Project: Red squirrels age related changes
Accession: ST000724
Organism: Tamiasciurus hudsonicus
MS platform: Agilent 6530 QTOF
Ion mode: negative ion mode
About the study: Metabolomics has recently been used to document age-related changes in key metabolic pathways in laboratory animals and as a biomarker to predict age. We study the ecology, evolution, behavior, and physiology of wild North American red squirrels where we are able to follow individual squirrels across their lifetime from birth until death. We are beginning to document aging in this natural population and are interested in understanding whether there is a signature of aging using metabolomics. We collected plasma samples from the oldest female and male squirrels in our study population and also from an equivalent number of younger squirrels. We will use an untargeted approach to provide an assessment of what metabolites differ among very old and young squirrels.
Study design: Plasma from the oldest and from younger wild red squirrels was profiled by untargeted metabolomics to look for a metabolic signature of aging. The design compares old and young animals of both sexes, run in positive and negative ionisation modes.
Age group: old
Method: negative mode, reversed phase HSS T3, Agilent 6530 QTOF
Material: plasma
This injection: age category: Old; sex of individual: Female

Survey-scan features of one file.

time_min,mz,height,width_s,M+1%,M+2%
21.87,526.315,1.2e4,3,29,-
21.88,295.228,5.9e4,6,19,-
21.88,317.212,1.2e4,4,21,-
21.88,429.301,1.1e4,3,32,-
21.88,243.197,1.1e4,3,18,-
21.89,297.243,9.7e4,6,19,3
21.90,538.316,7.4e4,6,29,6
21.90,343.083,5.7e4,3,19,4
21.90,331.225,2.2e4,7,23,47
21.90,528.287,1.3e4,6,28,37
21.92,377.201,5.1e5,4,20,7
21.92,755.410,3.6e5,3,40,19
21.92,136.992,3.5e5,4,4,5
21.92,413.178,1.0e5,4,20,37
21.92,477.126,7.6e4,3,30,13
21.92,777.391,6.0e4,3,40,20
21.92,870.518,4.2e4,4,46,20
21.92,496.101,2.0e4,3,-,-
21.92,73.030,1.0e4,4,-,-
21.92,498.100,9.0e3,3,31,-
21.92,540.040,8.7e3,2,-,-
21.92,538.044,8.6e3,2,-,-
21.92,435.159,1.8e4,5,23,43
21.93,445.188,3.7e4,5,-,-
21.94,349.238,2.0e4,4,25,5
21.96,475.306,8.8e3,3,32,-
21.97,429.301,9.5e3,3,-,-
22.00,619.422,1.7e5,4,39,9
22.00,837.466,3.1e4,4,48,15
22.00,687.408,1.8e4,4,40,12
22.00,249.150,1.6e4,3,17,-
22.01,564.332,5.1e5,3,30,6
22.01,554.302,6.4e4,4,29,38
22.01,632.318,2.4e4,3,32,-
22.03,588.332,1.1e5,4,31,7
22.03,317.213,7.8e4,3,19,-
22.03,526.316,7.6e4,4,26,8
22.03,383.226,9.5e3,2,29,-
22.04,617.408,4.8e5,3,37,-
22.04,476.279,6.2e4,3,25,5
22.04,685.395,3.7e4,3,41,-
22.04,578.303,1.7e4,3,29,38
22.04,144.923,1.3e4,12,18,-
22.04,516.287,1.1e4,4,29,38
22.04,353.189,1.0e4,4,-,-
22.05,130.944,4.3e4,12,12,5
22.05,100.934,3.1e4,12,12,3
22.05,653.384,2.5e4,3,42,40
22.05,116.928,1.4e4,140,-,-
22.05,675.366,1.2e4,3,37,-
22.07,500.279,3.8e4,3,29,-
22.10,313.238,2.8e4,3,21,-
22.12,632.320,2.6e4,5,33,-
22.12,554.303,8.7e4,4,28,35
22.13,564.332,1.0e6,4,31,6
22.13,504.310,1.2e4,5,34,-
22.13,401.143,1.1e4,4,23,99
22.13,213.186,8.1e3,3,13,-
22.15,299.259,6.1e4,6,18,3
22.15,818.590,8.3e3,4,56,-
22.16,588.332,2.3e5,4,30,6
22.16,578.304,1.7e4,4,36,39
22.16,612.331,8.9e3,3,-,-
22.17,476.280,2.7e5,3,25,4
22.17,995.610,2.2e4,3,56,20
22.17,500.279,1.2e5,3,26,5
22.17,410.140,2.2e4,3,28,-
22.17,249.186,1.3e4,3,16,-
22.17,524.278,1.2e4,3,-,-
22.18,295.227,1.4e4,3,18,-
22.18,971.610,1.1e4,3,48,16
22.19,540.332,4.6e5,3,26,5
22.19,530.302,4.5e4,4,28,37
22.19,225.186,1.0e4,3,17,-
22.20,608.319,1.5e4,3,29,-
22.21,552.331,2.0e4,5,32,-
22.21,452.278,1.2e4,4,27,-
22.21,333.220,1.1e4,5,19,-
22.22,213.185,9.8e3,3,17,-
22.24,321.175,1.3e5,7,16,7
22.24,590.346,1.7e4,4,35,10
22.25,100.934,2.4e4,7,-,-
22.26,851.481,3.9e4,3,50,17
22.26,130.944,3.3e4,7,14,5
22.26,363.254,3.2e4,4,22,-
22.26,144.923,9.5e3,7,15,-
22.27,694.395,2.0e4,3,36,12
22.27,297.244,4.4e4,4,21,-
22.27,377.273,2.1e4,18,27,-
22.27,594.342,8.5e3,3,-,-
22.28,608.332,2.5e4,3,31,-
22.28,391.288,1.4e4,13,29,-
22.28,816.506,9.7e3,4,50,17
22.28,376.156,9.6e3,3,30,-
22.29,530.303,8.0e4,5,26,34
22.30,540.332,1.0e6,5,28,6
22.30,480.310,1.3e4,5,25,7
22.32,661.434,4.7e5,4,40,10
22.32,452.279,6.1e4,4,23,5
22.32,697.409,2.1e4,3,45,42
